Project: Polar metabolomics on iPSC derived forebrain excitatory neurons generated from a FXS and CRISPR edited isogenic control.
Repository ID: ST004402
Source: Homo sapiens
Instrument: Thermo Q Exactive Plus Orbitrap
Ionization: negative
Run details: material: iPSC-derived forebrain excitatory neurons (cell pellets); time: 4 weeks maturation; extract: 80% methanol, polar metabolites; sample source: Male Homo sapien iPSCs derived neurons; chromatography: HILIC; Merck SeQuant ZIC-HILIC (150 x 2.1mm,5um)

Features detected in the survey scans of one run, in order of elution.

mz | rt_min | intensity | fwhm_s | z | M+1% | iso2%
232.924 | 8.66 | 3.9e4 | 11 | - | - | -
208.934 | 8.66 | 3.3e4 | 13 | - | - | -
446.152 | 8.69 | 1.9e5 | 7 | 1 | 15 | 5
278.001 | 8.69 | 8.4e4 | 6 | - | - | -
189.012 | 8.69 | 7.7e4 | 7 | - | - | -
245.075 | 8.69 | 4.3e4 | 7 | - | - | -
117.045 | 8.69 | 3.7e4 | 13 | - | - | -
144.014 | 8.69 | 3.6e4 | 12 | - | - | -
185.046 | 8.69 | 3.5e4 | 10 | - | - | -
114.018 | 8.71 | 2.1e5 | 23 | - | - | -
328.059 | 8.71 | 1.0e5 | 11 | - | - | -
134.071 | 8.71 | 7.8e4 | 13 | - | - | -
281.087 | 8.71 | 7.0e4 | 9 | 1 | 6 | -
194.905 | 8.71 | 6.7e4 | 17 | - | - | -
144.027 | 8.71 | 5.8e4 | 9 | - | - | -
146.965 | 8.71 | 5.3e4 | 9 | - | - | -
107.037 | 8.71 | 5.1e4 | 7 | - | - | -
239.040 | 8.71 | 5.0e4 | 10 | - | - | -
153.030 | 8.71 | 4.3e4 | 10 | - | - | -
172.070 | 8.71 | 4.0e4 | 6 | - | - | -
421.066 | 8.72 | 4.6e4 | 10 | 1 | 14 | -
556.165 | 8.72 | 4.1e4 | 10 | 1 | 26 | -
159.992 | 8.74 | 3.8e4 | 10 | - | - | -
189.041 | 8.74 | 3.3e4 | 13 | - | - | -
151.075 | 8.74 | 3.3e4 | 19 | - | - | -
488.163 | 8.74 | 1.0e5 | 7 | 1 | 18 | -
273.070 | 8.74 | 8.6e4 | 8 | 1 | 18 | -
231.023 | 8.74 | 6.5e4 | 7 | - | - | -
208.020 | 8.76 | 9.5e4 | 10 | - | - | -
295.052 | 8.76 | 5.1e4 | 6 | - | - | -
186.025 | 8.76 | 4.9e4 | 17 | - | - | -
259.019 | 8.76 | 4.7e4 | 8 | - | - | -
143.053 | 8.76 | 4.4e4 | 12 | - | - | -
163.039 | 8.76 | 4.0e4 | 19 | - | - | -
266.005 | 8.76 | 3.6e4 | 9 | - | - | -
273.058 | 8.76 | 4.4e4 | 7 | 1 | 10 | -
337.063 | 8.78 | 2.1e5 | 9 | 1 | 10 | -
337.051 | 8.78 | 8.1e4 | 9 | - | - | -
147.042 | 8.78 | 6.2e4 | 13 | - | - | -
115.022 | 8.78 | 4.2e4 | 6 | - | - | -
